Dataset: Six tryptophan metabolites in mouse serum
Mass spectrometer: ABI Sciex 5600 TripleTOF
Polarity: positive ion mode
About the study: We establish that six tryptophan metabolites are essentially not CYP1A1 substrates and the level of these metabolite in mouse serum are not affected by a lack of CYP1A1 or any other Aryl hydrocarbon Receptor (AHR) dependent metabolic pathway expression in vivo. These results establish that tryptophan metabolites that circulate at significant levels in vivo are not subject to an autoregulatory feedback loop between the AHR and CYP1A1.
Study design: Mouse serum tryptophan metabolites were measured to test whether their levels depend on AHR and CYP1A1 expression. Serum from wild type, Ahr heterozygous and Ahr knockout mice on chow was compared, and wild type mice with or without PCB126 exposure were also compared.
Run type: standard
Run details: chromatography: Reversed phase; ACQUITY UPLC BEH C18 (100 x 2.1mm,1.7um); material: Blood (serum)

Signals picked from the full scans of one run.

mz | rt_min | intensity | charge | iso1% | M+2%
800.5438 | 18.13 | 7.7e2 | - | - | -
338.1698 | 18.13 | 6.7e2 | - | - | -
195.1003 | 18.13 | 5.2e2 | - | - | -
814.0475 | 18.17 | 1.1e3 | - | - | -
849.5442 | 18.17 | 1.1e3 | - | - | -
391.2847 | 18.17 | 1.1e3 | - | - | -
726.5469 | 18.17 | 9.7e2 | - | - | -
243.8856 | 18.17 | 9.1e2 | - | - | -
835.6757 | 18.17 | 8.7e2 | - | - | -
745.6080 | 18.17 | 8.7e2 | - | - | -
782.0755 | 18.17 | 7.7e2 | - | - | -
870.5331 | 18.17 | 6.0e2 | - | - | -
492.3419 | 18.22 | 5.4e2 | - | - | -
846.5862 | 18.26 | 1.2e3 | - | - | -
807.9944 | 18.26 | 1.1e3 | - | - | -
502.3762 | 18.26 | 1.0e3 | - | - | -
822.6298 | 18.26 | 7.8e2 | - | - | -
471.7240 | 18.26 | 7.5e2 | - | - | -
443.3331 | 18.26 | 7.3e2 | - | - | -
906.4939 | 18.30 | 1.0e3 | - | - | -
432.7629 | 18.30 | 9.7e2 | - | - | -
801.5824 | 18.30 | 8.0e2 | - | - | -
893.9326 | 18.30 | 6.2e2 | - | - | -
115.9624 | 18.30 | 3.9e2 | - | - | -
820.0823 | 18.35 | 1.3e3 | - | - | -
758.1652 | 18.35 | 1.2e3 | - | - | -
814.6704 | 18.35 | 9.3e2 | - | - | -
441.2059 | 18.35 | 7.1e2 | - | - | -
363.1633 | 18.39 | 1.1e3 | - | - | -
776.6026 | 18.39 | 1.1e3 | - | - | -
413.3213 | 18.43 | 1.2e3 | - | - | -
860.5597 | 18.43 | 9.8e2 | - | - | -
452.3912 | 18.43 | 8.3e2 | - | - | -
719.5749 | 18.43 | 7.4e2 | - | - | -
338.1647 | 18.43 | 6.8e2 | - | - | -
794.6338 | 18.43 | 6.8e2 | - | - | -
816.0711 | 18.43 | 6.3e2 | - | - | -
406.8390 | 18.43 | 6.0e2 | - | - | -
852.0625 | 18.48 | 1.3e3 | - | - | -
724.5154 | 18.48 | 1.1e3 | - | - | -
831.5657 | 18.48 | 8.5e2 | - | - | -
852.5543 | 18.48 | 5.7e2 | - | - | -
831.9407 | 18.48 | 4.5e2 | - | - | -
851.0614 | 18.52 | 1.0e3 | - | - | -
770.5594 | 18.56 | 1.3e3 | - | - | -
815.6223 | 18.56 | 1.2e3 | - | - | -
854.6223 | 18.56 | 1.2e3 | - | - | -
839.6249 | 18.56 | 1.1e3 | - | - | -
124.0853 | 18.56 | 9.3e2 | - | - | -
250.1771 | 18.56 | 8.8e2 | - | - | -
184.9837 | 18.56 | 4.7e2 | - | - | -
848.5672 | 18.61 | 1.2e3 | - | - | -
443.3304 | 18.61 | 7.6e2 | - | - | -
840.0519 | 18.61 | 7.0e2 | - | - | -
830.0717 | 18.65 | 1.3e3 | - | - | -
791.6085 | 18.65 | 1.1e3 | - | - | -
432.2634 | 18.65 | 9.6e2 | - | - | -
384.8256 | 18.65 | 4.6e2 | - | - | -
387.8455 | 18.65 | 3.1e2 | - | - | -
577.5148 | 18.69 | 1.3e3 | - | - | -
423.2578 | 18.69 | 1.0e3 | - | - | -
603.5339 | 18.74 | 1.1e3 | - | - | -
817.0457 | 18.74 | 1.0e3 | - | - | -
126.9584 | 18.74 | 8.0e2 | - | - | -
85.9393 | 18.74 | 7.4e2 | - | - | -
341.1760 | 18.74 | 4.1e2 | - | - | -
827.5792 | 18.78 | 1.3e3 | - | - | -
851.5787 | 18.78 | 1.1e3 | - | - | -
319.1592 | 18.78 | 9.4e2 | - | - | -
309.1278 | 18.78 | 8.1e2 | - | - | -
870.5455 | 18.78 | 7.8e2 | - | - | -
807.6230 | 18.78 | 4.7e2 | - | - | -
505.3500 | 18.78 | 4.7e2 | - | - | -
136.1122 | 18.78 | 4.1e2 | - | - | -
623.2882 | 18.82 | 9.8e2 | - | - | -
338.1715 | 18.82 | 7.6e2 | - | - | -
228.1942 | 18.82 | 6.9e2 | - | - | -
720.5578 | 18.82 | 5.9e2 | - | - | -
99.9669 | 18.82 | 4.1e2 | - | - | -
78.9971 | 18.82 | 2.7e2 | - | - | -
793.6096 | 18.86 | 1.3e3 | - | - | -
774.5351 | 18.86 | 1.1e3 | - | - | -
339.1826 | 18.86 | 1.0e3 | - | - | -
748.5207 | 18.86 | 9.1e2 | - | - | -
217.1027 | 18.86 | 5.9e2 | - | - | -
441.2048 | 18.86 | 4.3e2 | - | - | -
145.9532 | 18.86 | 3.5e2 | - | - | -
724.5234 | 18.91 | 1.1e3 | - | - | -
397.8325 | 18.91 | 8.2e2 | - | - | -
887.5289 | 18.91 | 7.7e2 | - | - | -
632.2714 | 18.91 | 7.7e2 | - | - | -
922.3251 | 18.91 | 7.5e2 | - | - | -
830.0841 | 18.91 | 7.1e2 | - | - | -
790.5568 | 18.91 | 5.8e2 | - | - | -
195.0984 | 18.91 | 5.3e2 | - | - | -
100.9562 | 18.91 | 3.5e2 | - | - | -
876.5587 | 18.95 | 1.2e3 | - | - | -
399.7673 | 18.95 | 1.1e3 | - | - | -
387.5645 | 18.95 | 3.2e2 | - | - | -
776.5487 | 18.99 | 1.1e3 | - | - | -
